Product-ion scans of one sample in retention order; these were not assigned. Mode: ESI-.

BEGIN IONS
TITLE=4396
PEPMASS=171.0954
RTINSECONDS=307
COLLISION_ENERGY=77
73.013 26
110.079 24
154.069 100
155.907 22
171.095 57
END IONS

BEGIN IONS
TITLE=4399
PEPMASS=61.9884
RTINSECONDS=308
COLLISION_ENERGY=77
45.994 7
61.988 100
END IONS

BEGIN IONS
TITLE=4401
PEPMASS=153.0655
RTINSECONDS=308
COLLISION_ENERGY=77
86.948 59
109.076 75
122.961 55
130.896 61
153.065 100
END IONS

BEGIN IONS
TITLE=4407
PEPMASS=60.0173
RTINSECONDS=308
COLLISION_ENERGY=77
59.014 1
60.017 100
END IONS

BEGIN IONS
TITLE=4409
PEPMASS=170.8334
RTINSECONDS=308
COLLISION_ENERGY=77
73.013 10
135.022 7
154.069 39
170.834 100
END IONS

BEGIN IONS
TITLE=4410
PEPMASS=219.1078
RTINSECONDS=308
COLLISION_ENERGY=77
59.014 5
78.950 3
137.105 100
END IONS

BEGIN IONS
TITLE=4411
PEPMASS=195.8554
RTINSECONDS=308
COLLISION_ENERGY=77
61.988 100
117.386 6
END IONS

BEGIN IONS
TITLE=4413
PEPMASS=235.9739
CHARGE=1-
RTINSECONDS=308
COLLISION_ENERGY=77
59.014 100
66.045 10
125.087 11
END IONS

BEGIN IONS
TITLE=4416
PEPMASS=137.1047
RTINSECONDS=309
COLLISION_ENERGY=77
90.096 1
137.105 100
END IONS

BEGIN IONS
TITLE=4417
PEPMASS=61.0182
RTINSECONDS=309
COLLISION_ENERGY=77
61.018 100
END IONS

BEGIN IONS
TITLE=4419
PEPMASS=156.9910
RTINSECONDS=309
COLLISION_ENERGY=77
52.935 9
59.014 100
92.893 10
112.922 10
END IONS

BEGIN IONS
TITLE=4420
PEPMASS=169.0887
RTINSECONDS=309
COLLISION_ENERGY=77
70.929 33
72.009 53
152.062 100
169.089 57
END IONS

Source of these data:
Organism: Escherichia coli
MS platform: Thermo Orbitrap Exploris 240
Preparation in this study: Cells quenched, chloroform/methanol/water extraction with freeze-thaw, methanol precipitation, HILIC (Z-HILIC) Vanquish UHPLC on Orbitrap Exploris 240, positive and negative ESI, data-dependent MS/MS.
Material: bacterial cell pellet
Time: 0 h
Dose: 4x MIC
Strain: clinical isolate
Data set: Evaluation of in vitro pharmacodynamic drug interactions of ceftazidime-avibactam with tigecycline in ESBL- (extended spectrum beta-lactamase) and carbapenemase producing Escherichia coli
